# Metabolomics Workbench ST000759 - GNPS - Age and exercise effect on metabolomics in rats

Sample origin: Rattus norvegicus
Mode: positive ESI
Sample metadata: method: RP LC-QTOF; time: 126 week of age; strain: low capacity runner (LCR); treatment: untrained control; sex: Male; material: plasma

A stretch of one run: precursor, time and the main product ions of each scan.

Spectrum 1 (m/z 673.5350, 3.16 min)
329.242 1.00
367.282 0.19
389.262 0.07
613.504 0.06
673.532 0.60

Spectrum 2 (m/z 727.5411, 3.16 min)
309.210 0.12
323.224 0.11
383.250 0.08
443.268 0.17
607.495 0.16
667.517 1.00
727.535 0.10

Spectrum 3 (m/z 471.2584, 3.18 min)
127.013 0.01
165.030 0.02
251.131 0.01
323.216 0.01
323.230 0.01
327.281 0.03
327.297 0.01
328.294 0.36
411.233 0.01
413.266 0.06
435.293 0.02
436.291 0.34
436.385 0.01
454.217 0.02
454.298 0.12
471.254 1.00

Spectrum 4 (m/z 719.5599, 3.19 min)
184.075 0.01
329.241 0.03
393.294 0.01
413.263 0.11
475.277 0.01
659.285 0.16
675.495 0.02
677.290 0.02
719.559 1.00

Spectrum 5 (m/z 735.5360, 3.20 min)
327.070 0.11
367.285 0.07
389.996 0.10
391.105 0.10
391.260 0.07
391.297 0.09
391.327 0.17
391.347 0.13
429.239 0.32
451.250 0.16
451.276 0.27
614.498 0.13
615.458 0.09
616.196 0.07
617.170 0.20
673.512 0.09
675.215 0.25
675.469 0.18
675.518 1.00
675.542 0.24
691.461 0.09
732.964 0.07

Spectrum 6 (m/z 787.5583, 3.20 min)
184.072 0.03
309.210 0.19
383.244 0.07
401.260 0.05
443.266 0.77
475.293 0.02
503.184 0.03
503.207 0.02
635.498 0.03
653.495 0.09
667.515 0.09
705.443 0.02
727.456 0.08
727.538 0.25
770.492 0.02
787.560 1.00

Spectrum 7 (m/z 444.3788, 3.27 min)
59.063 0.44
100.111 0.01
217.964 0.01
310.213 0.01
315.181 0.02
323.225 0.03
324.228 0.11
384.249 0.03
399.251 0.01
427.304 0.04
427.385 0.03
444.379 1.00

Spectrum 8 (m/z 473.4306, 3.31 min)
59.063 0.07
88.077 0.03
88.113 1.00
301.132 0.02
413.266 0.90
473.427 0.71

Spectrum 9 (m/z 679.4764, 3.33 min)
100.113 0.06
125.004 0.01
184.074 0.10
185.079 0.02
286.311 0.01
410.906 0.01
461.178 0.01
519.321 0.01
581.542 0.01
617.202 0.01
618.189 0.03
619.190 0.10
619.244 0.01
619.393 0.01
679.473 1.00

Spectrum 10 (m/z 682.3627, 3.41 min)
59.064 0.01
119.088 0.01
133.063 0.01
237.164 0.01
297.121 0.01
353.187 0.01
371.238 0.01
397.197 0.01
531.270 0.01
553.417 0.01
581.274 0.03
608.260 0.01
622.201 0.01
637.337 0.13
665.345 0.05
682.363 1.00

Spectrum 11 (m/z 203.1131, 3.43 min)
82.999 1.00
101.008 0.64
102.092 0.30
102.131 0.13
143.034 0.16
143.054 0.98
143.093 0.12
161.062 0.17
161.075 0.08
186.047 0.13
203.114 0.14

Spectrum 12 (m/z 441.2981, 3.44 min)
59.064 0.01
88.114 0.05
100.111 0.04
172.944 0.05
175.041 0.01
180.981 0.02
276.980 0.08
320.998 0.01
323.223 0.07
342.344 0.05
359.300 0.05
359.321 0.04
380.963 0.13
383.294 0.06
441.299 1.00

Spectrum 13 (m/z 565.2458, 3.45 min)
57.075 0.04
59.067 0.03
59.071 0.02
175.084 0.05
215.138 0.22
223.049 0.33
271.212 0.02
279.115 0.44
335.184 0.05
397.060 0.14
453.120 0.44
509.189 1.00

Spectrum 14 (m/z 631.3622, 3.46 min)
100.111 0.03
100.117 0.02
101.110 0.02
119.086 0.03
163.108 0.01
219.174 0.47
244.096 0.02
263.131 0.02
307.115 0.02
343.011 0.01
397.187 0.01
398.197 0.02
398.219 0.02
413.260 0.02
531.288 0.03
532.253 0.03
532.278 0.17
571.180 0.01
571.246 0.02
613.175 0.03
629.372 0.03
631.365 1.00

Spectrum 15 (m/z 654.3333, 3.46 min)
353.187 0.02
525.177 0.03
581.244 0.10
637.318 1.00
654.338 0.30

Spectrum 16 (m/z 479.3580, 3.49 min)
88.113 1.00
89.117 0.22

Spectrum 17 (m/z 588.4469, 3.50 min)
88.110 0.03
171.103 0.07
198.120 0.12
198.160 0.04
227.127 0.22
315.182 0.05
371.246 0.43
383.313 0.53
399.245 0.04
399.274 0.27
414.270 0.06
415.267 0.10
425.372 0.06
427.307 0.64
427.335 0.05
455.331 0.14
532.173 0.08
553.405 1.00
553.459 0.03
570.374 0.04
571.382 0.16
571.430 0.09

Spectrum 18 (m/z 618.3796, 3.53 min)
88.113 0.28
228.268 0.01
531.268 0.02
531.293 0.01
558.165 0.02
559.166 0.03
618.377 1.00

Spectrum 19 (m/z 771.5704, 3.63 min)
381.297 0.04
413.264 1.00
771.572 0.20

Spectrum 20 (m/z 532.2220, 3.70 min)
119.086 0.01
147.020 0.08
147.118 0.02
165.030 0.03
210.993 0.02
225.066 0.01
229.001 0.03
305.031 0.04
335.178 0.01
355.282 0.02
361.096 0.08
401.126 0.01
417.159 0.66
515.363 0.02
532.222 1.00

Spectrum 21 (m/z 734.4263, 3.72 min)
100.111 0.05
184.075 0.02
309.280 0.02
327.016 0.01
327.079 0.03
344.102 0.01
391.283 0.03
523.201 0.02
565.270 0.01
579.251 0.02
579.275 0.02
609.241 0.01
616.175 0.20
635.323 0.20
638.151 0.02
638.179 0.01
674.189 0.01
674.219 0.04
674.257 0.01
717.430 0.03
732.087 0.01
734.429 1.00

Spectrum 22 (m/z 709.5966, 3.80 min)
117.091 0.05
175.133 0.09
233.172 0.05
291.215 0.02
309.277 0.03
425.310 1.00
692.565 0.32
706.453 0.02
709.592 0.50

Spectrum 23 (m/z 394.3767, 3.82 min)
59.063 1.00
71.090 0.02
88.116 0.03
149.022 0.32
150.026 0.39
151.028 0.48
152.030 0.21
167.035 0.04
168.036 0.04
169.037 0.07
170.039 0.03
195.125 0.09
271.985 0.02
281.164 0.04
282.165 0.04
311.144 0.02
359.298 0.02
377.322 0.13
394.379 0.92

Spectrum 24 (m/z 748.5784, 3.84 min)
301.139 0.02
309.278 0.02
358.307 0.13
413.266 1.00
748.572 0.40

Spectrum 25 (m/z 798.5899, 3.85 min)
113.132 0.02
149.023 0.21
167.033 0.07
261.150 0.03
279.159 0.09
391.285 1.00
408.310 0.04
798.582 0.13

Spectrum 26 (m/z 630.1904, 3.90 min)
223.063 0.18
224.064 0.06
225.061 0.11
266.999 0.14
268.993 0.10
281.051 0.12
283.048 0.10
341.018 0.10
343.018 0.12
355.070 0.36
356.070 0.23
357.068 0.62
371.102 0.38
372.102 0.23
373.099 0.67
431.088 0.15
445.119 0.06
446.117 0.08
447.116 0.25
595.151 0.12
613.161 0.08
630.192 1.00

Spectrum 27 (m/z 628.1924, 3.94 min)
73.049 0.02
207.032 0.06
223.064 0.25
241.073 0.05
266.999 0.20
281.051 0.20
297.083 0.08
341.017 0.17
355.070 0.89
371.101 1.00
389.105 0.03
429.086 0.10
429.100 0.03
445.119 0.26
593.137 0.03
593.157 0.06
611.163 0.07
611.326 0.04
628.192 0.78

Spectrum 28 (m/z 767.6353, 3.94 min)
117.091 0.04
175.132 0.07
233.174 0.06
291.215 0.03
483.351 1.00
750.607 0.30
767.632 0.67

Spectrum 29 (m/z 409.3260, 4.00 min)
57.074 0.03
71.087 0.02
72.091 0.02
113.134 0.03
149.023 1.00
150.026 0.49
167.034 0.14
168.039 0.06
262.151 0.04
279.160 0.05
280.166 0.08
392.289 0.88
409.329 0.78

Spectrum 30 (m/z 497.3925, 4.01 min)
59.064 0.43
88.115 0.21
133.086 0.04
177.112 0.11
184.076 0.47
256.957 0.05
283.173 0.19
297.151 0.11
322.237 0.12
410.242 0.22
413.258 0.13
414.276 0.13
415.248 0.12
415.275 1.00
420.356 0.17
437.136 0.14
437.343 0.36
441.223 0.10
453.259 0.17
462.366 0.10
462.416 0.14
479.338 0.35

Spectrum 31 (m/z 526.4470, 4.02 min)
88.114 0.43
89.063 0.01
102.126 0.01
133.088 0.01
136.044 0.02
184.079 0.01
185.071 0.01
227.197 0.02
327.201 0.05
341.184 0.02
411.325 0.01
413.267 0.02
473.435 0.02
491.443 0.04
508.352 0.01
509.382 0.03
509.421 0.03
524.764 0.02
526.442 1.00

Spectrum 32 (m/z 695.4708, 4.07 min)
219.174 0.47
242.116 0.02
309.270 0.03
309.288 0.03
310.281 0.02
413.276 0.04
489.197 0.02
580.537 1.00
617.159 0.02
622.400 0.03
635.189 0.04
635.250 0.02
678.442 0.24
686.928 0.02
692.239 0.02
695.474 0.53

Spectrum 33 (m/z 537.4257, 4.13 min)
59.064 0.18
88.110 0.01
221.096 0.03
282.051 0.04
417.169 0.05
417.278 0.03
417.318 0.09
433.288 0.13
436.172 0.03
477.315 0.05
479.380 0.05
504.099 0.04
537.424 1.00

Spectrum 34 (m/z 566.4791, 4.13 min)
88.113 0.26
135.116 0.02
287.276 0.02
369.350 0.15
479.368 0.04
479.378 0.03
566.477 1.00

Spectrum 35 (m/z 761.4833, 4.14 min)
179.107 0.04
184.073 0.02
203.138 0.02
219.174 0.74
309.281 0.04
688.392 0.04
744.453 0.13
757.882 0.03
758.069 0.02
761.481 1.00

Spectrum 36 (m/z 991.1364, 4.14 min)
133.085 0.09
177.107 0.04
178.113 0.03
221.130 0.03
265.172 0.03
285.143 0.04
307.258 0.08
308.288 0.08
309.279 0.28
310.280 0.16
335.302 0.03
371.227 0.04
375.192 0.04
388.243 0.08
432.290 0.04
608.393 0.05
652.422 0.05
683.374 0.03
986.635 0.10
986.873 0.22
987.129 0.33
991.132 1.00

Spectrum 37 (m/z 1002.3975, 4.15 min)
89.062 0.05
133.085 0.14
177.110 0.07
307.263 0.07
309.278 0.56
310.280 0.13
327.202 0.06
371.225 0.07
388.252 0.08
415.250 0.07
564.360 0.07
564.376 0.07
595.329 0.08
652.396 0.06
916.677 0.06
941.276 0.07
996.648 0.09
997.883 0.11
998.129 0.26
998.385 0.19
999.444 0.11
1002.394 1.00

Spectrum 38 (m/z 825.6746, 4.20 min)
117.091 0.04
175.132 0.08
233.174 0.06
291.216 0.04
349.257 0.03
541.393 1.00
808.648 0.37
825.673 0.80

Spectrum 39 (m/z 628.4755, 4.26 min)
104.107 0.01
119.091 0.01
133.064 0.03
177.091 0.34
238.152 0.02
355.068 0.01
371.094 0.01
415.238 0.05
485.346 0.01
569.356 0.18
593.496 0.01
611.427 0.07
628.475 1.00

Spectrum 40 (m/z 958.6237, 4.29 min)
133.086 0.07
177.112 0.06
283.173 0.04
309.279 0.37
310.281 0.07
327.202 0.05
353.308 0.04
371.228 0.06
415.255 0.05
459.276 0.04
503.302 0.04
547.337 0.03
564.362 0.03
811.583 0.05
949.857 0.06
950.107 0.03
950.361 0.05
952.941 0.06
954.105 0.09
954.368 0.10
954.612 0.12
958.620 1.00

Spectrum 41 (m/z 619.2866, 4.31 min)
88.116 0.01
117.009 0.02
228.270 0.01
361.159 0.02
473.280 0.01
507.167 0.02
533.219 0.01
556.990 0.01
559.101 0.01
559.215 0.01
559.271 0.01
559.375 0.01
563.236 0.05
589.283 0.11
589.320 0.01
602.337 0.01
615.796 0.01
617.321 0.01
619.295 1.00

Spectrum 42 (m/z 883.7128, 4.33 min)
117.091 0.03
175.132 0.07
233.174 0.06
291.217 0.04
349.258 0.04
407.298 0.02
599.437 1.00
866.686 0.37
883.718 0.91

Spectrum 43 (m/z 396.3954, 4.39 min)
59.063 1.00
338.340 0.07
351.350 0.05
379.310 0.02
396.393 0.77

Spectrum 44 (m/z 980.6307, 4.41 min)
133.084 0.05
177.110 0.04
309.277 0.47
310.282 0.06
371.229 0.08
415.254 0.08
432.289 0.05
459.273 0.08
476.307 0.05
608.393 0.05
643.289 0.10
652.488 0.05
828.602 0.05
972.364 0.04
974.629 0.05
974.945 0.16
976.118 0.08
976.370 0.08
976.393 0.08
976.628 0.13
977.732 0.07
980.631 1.00

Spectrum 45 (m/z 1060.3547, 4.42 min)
133.083 0.02
177.110 0.01
219.121 0.02
265.157 0.02
307.267 0.06
309.281 0.12
327.206 0.01
360.320 0.03
375.195 0.01
463.249 0.01
639.367 0.01
740.556 0.01
769.500 0.01
1048.986 0.03
1051.433 0.04
1054.671 0.14
1055.011 0.06
1055.045 0.03
1055.907 0.01
1056.151 0.06
1057.311 0.01
1060.354 1.00

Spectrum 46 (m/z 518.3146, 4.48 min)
100.113 0.03
180.977 0.15
360.321 0.65
458.294 0.13
458.320 0.02
473.319 0.04
518.314 1.00

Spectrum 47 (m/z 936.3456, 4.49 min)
89.063 0.09
133.085 0.14
177.114 0.11
300.201 0.09
309.276 1.00
310.283 0.17
459.278 0.09
608.461 0.09
812.603 0.10
828.595 0.09
874.145 0.10
874.605 0.14
924.918 0.14
928.094 0.10
930.587 0.17
930.619 0.24
930.936 0.14
931.854 0.19
932.105 0.21
932.352 0.29
933.609 0.11
936.351 0.94

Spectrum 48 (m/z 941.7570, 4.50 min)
117.092 0.02
175.132 0.06
233.175 0.05
291.217 0.04
349.260 0.03
407.300 0.03
657.476 0.89
924.732 0.27
941.760 1.00

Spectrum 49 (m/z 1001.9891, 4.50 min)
133.087 0.03
177.113 0.01
239.147 0.02
307.262 0.03
309.278 0.21
310.280 0.03
327.204 0.06
353.303 0.01
415.247 0.01
503.288 0.02
960.964 0.01
984.962 0.01
990.646 0.03
995.982 0.03
996.309 0.13
997.626 0.01
997.656 0.02
997.880 0.04
998.648 0.01
998.731 0.01
998.813 0.01
1001.986 1.00

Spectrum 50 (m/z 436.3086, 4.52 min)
98.976 0.02
113.133 0.02
149.023 0.47
167.034 0.07
261.147 0.02
279.160 0.06
374.273 0.06
376.288 0.62
391.284 0.49
419.167 0.07
419.314 0.02
436.310 1.00

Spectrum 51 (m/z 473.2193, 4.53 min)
147.021 0.10
147.117 0.03
165.031 0.04
210.990 0.02
229.001 0.04
305.034 0.05
361.096 0.10
413.265 0.07
417.158 1.00
473.221 0.53

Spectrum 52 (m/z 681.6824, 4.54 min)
343.344 0.02
344.350 1.00
509.183 0.06
565.246 0.03
621.306 0.28
681.683 0.32

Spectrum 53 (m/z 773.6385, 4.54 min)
133.085 0.02
149.022 0.02
153.141 0.02
184.073 0.22
191.141 0.04
219.172 0.09
283.269 0.06
309.276 0.13
376.285 0.08
383.327 0.03
391.289 0.10
435.400 0.16
436.308 1.00
436.404 0.16
669.371 0.04
713.409 0.13
738.539 0.03
756.469 0.02
770.511 0.03
771.136 0.04
773.635 0.81

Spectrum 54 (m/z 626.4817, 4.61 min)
433.403 1.00
457.404 0.07
498.405 0.03
499.413 0.03
529.420 0.03
566.253 0.03
573.414 0.16
609.432 0.07

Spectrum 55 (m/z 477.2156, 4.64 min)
159.080 0.03
193.041 0.02
213.163 0.04
215.142 0.10
223.052 0.14
243.174 0.04
271.205 0.18
279.114 0.26
305.034 0.14
335.177 0.53
361.096 0.35
417.158 1.00
477.217 0.06

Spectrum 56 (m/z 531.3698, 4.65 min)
59.065 0.10
83.085 0.01
119.085 0.03
133.066 0.02
140.120 0.01
141.112 0.02
254.982 0.03
321.011 0.02
321.030 0.04
377.092 0.14
377.107 0.03
433.147 0.05
433.170 0.01
489.218 0.17
496.410 0.07
531.373 1.00

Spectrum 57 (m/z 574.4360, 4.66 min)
100.110 0.02
102.129 0.28
271.220 0.02
361.182 0.01
385.268 0.07
399.310 0.03
445.204 0.02
473.298 0.01
501.219 0.04
501.264 0.09
501.298 0.06
514.220 0.04
521.427 0.05
539.404 0.02
539.438 0.04
557.334 0.40
557.438 0.05
574.431 1.00

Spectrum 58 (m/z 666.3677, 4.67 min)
335.177 0.02
433.152 0.02
453.122 0.03
509.184 0.12
565.247 0.09
621.309 1.00
666.367 0.93

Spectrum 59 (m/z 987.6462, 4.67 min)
133.084 0.02
265.172 0.01
280.097 0.02
309.278 0.19
310.285 0.04
366.198 0.10
367.164 0.02
367.206 0.04
367.232 0.02
367.282 0.01
503.295 0.02
520.327 0.02
621.309 0.02
622.317 0.03
623.319 0.01
643.287 0.05
709.396 0.02
957.935 0.02
981.650 0.05
981.959 0.12
982.318 0.04
987.647 1.00

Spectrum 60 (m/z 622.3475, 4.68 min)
215.144 0.05
216.147 0.04
223.052 0.20
224.056 0.11
241.063 0.03
271.206 0.10
272.210 0.13
279.115 0.17
280.118 0.14
297.125 0.03
335.178 0.14
336.181 0.19
397.059 0.04
398.065 0.06
433.154 0.05
434.158 0.07
453.122 0.19
454.126 0.34
509.184 0.42
510.188 1.00
565.246 0.12
566.250 0.77

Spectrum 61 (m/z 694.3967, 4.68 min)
74.099 0.11
335.179 0.01
433.156 0.01
509.182 0.03
565.243 0.02
579.534 0.14
621.307 0.23
692.208 0.01
694.399 1.00

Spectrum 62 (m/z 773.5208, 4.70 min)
153.101 0.05
184.073 0.04
191.144 0.13
195.065 0.01
203.141 0.01
219.174 0.53
621.317 0.02
622.312 0.04
756.490 0.14
773.524 1.00

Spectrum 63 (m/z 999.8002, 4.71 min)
175.133 0.05
233.174 0.04
291.216 0.03
349.260 0.03
407.300 0.02
643.299 0.02
715.517 0.90
982.779 0.24
999.797 1.00
